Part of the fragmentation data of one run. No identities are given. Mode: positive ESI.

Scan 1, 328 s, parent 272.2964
[110.103,13]
[111.085,4]
[135.088,14]
[136.956,9]
[154.093,15]
[165.025,1]
[182.056,17]
[185.135,12]
[188.910,15]
[230.157,12]
[230.949,10]
[253.185,14]
[272.294,100]

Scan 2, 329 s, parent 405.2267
[107.086,13]
[125.057,17]
[131.972,16]
[149.027,13]
[160.995,13]
[186.101,15]
[189.091,15]
[244.097,13]
[245.143,13]
[249.138,19]
[261.099,13]
[278.146,14]
[278.235,15]
[300.128,18]
[324.673,17]
[341.124,13]
[341.231,26]
[347.205,14]
[356.196,14]
[390.795,14]
[403.259,15]
[405.225,100]

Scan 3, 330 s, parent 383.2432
[153.099,43]
[164.093,46]
[165.095,46]
[193.107,56]
[193.116,40]
[246.188,45]
[257.117,48]
[259.122,47]
[263.187,39]
[280.171,47]
[282.173,42]
[291.198,43]
[299.177,45]
[343.132,51]
[343.201,42]
[358.661,39]
[361.134,55]
[365.235,39]
[366.222,42]
[367.168,43]
[381.253,100]
[383.243,65]

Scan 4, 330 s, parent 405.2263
[149.057,41]
[150.056,22]
[163.075,22]
[165.089,23]
[178.037,25]
[187.137,33]
[199.080,30]
[203.141,26]
[215.180,32]
[229.044,24]
[231.136,28]
[258.251,28]
[259.154,28]
[283.100,27]
[337.107,95]
[338.117,76]
[363.171,23]
[364.189,37]
[373.092,28]
[403.147,32]
[403.251,35]
[405.227,100]

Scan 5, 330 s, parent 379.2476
[109.101,26]
[149.060,27]
[173.132,25]
[195.098,30]
[197.083,29]
[197.153,29]
[206.073,25]
[221.085,26]
[251.130,28]
[291.105,26]
[303.967,25]
[311.133,29]
[318.250,26]
[337.106,77]
[338.107,34]
[339.117,25]
[342.199,40]
[346.023,25]
[350.342,26]
[361.251,31]
[377.734,29]
[379.249,100]

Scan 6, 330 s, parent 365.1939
[149.058,34]
[152.084,34]
[153.092,26]
[163.115,24]
[197.080,33]
[217.152,23]
[227.130,26]
[240.148,30]
[245.193,30]
[265.212,28]
[300.873,31]
[303.250,33]
[307.144,28]
[325.049,24]
[334.091,31]
[334.165,31]
[335.188,31]
[348.152,26]
[355.149,32]
[363.215,36]
[363.251,52]
[365.193,100]

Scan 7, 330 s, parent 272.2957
[99.087,21]
[125.097,31]
[129.843,3]
[147.121,22]
[173.874,19]
[179.071,40]
[183.124,30]
[204.110,3]
[213.167,27]
[235.211,31]
[251.074,15]
[253.175,28]
[254.285,9]
[272.296,100]

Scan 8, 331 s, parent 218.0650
[100.990,5]
[105.034,100]
[106.032,11]
[117.005,4]
[129.057,7]
[160.991,26]
[161.996,13]
[164.976,5]
[179.002,19]
[186.039,8]
[195.049,52]
[195.107,7]
[196.122,12]
[197.011,21]
[197.130,6]
[198.056,7]
[204.058,4]
[205.132,8]
[207.056,13]
[213.118,5]
[215.026,7]
[216.065,6]

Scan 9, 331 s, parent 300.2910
[83.088,72]
[92.049,61]
[95.089,49]
[97.102,63]
[111.112,56]
[125.097,60]
[131.004,66]
[149.134,55]
[193.157,72]
[236.964,58]
[244.262,69]
[245.227,66]
[257.245,51]
[259.083,55]
[263.203,61]
[263.240,100]
[265.225,69]
[281.236,98]
[282.283,69]
[283.183,52]
[285.102,65]
[290.165,60]

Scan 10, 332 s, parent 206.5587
[83.119,6]
[105.033,72]
[105.064,6]
[113.960,23]
[118.004,21]
[125.994,19]
[144.002,27]
[149.095,23]
[160.993,42]
[161.986,17]
[169.978,9]
[177.040,24]
[179.000,48]
[189.208,25]
[195.049,100]
[195.093,18]
[195.112,23]
[196.028,19]
[197.010,19]
[197.782,9]
[204.038,18]
[204.061,21]

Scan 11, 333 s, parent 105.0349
[77.039,35]
[95.050,15]
[105.033,100]

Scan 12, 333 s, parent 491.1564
[121.031,35]
[147.111,35]
[149.059,52]
[160.992,33]
[187.145,34]
[226.117,34]
[261.063,35]
[311.132,37]
[332.149,35]
[332.196,35]
[334.098,100]
[335.177,32]
[357.151,33]
[375.278,31]
[389.089,37]
[411.723,38]
[422.236,31]
[433.317,43]
[475.297,48]
[489.241,35]
[489.316,59]
[489.346,37]

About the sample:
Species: Homo sapiens
Mass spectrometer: maXis
Time: 4 months after first collection (Time2)
Method: maXis Impact, ESI positive
Extract: ethanol-water (1:1)
Material: phone surface swab
Title: Trace detection 10 volunteers 4 months later Time2
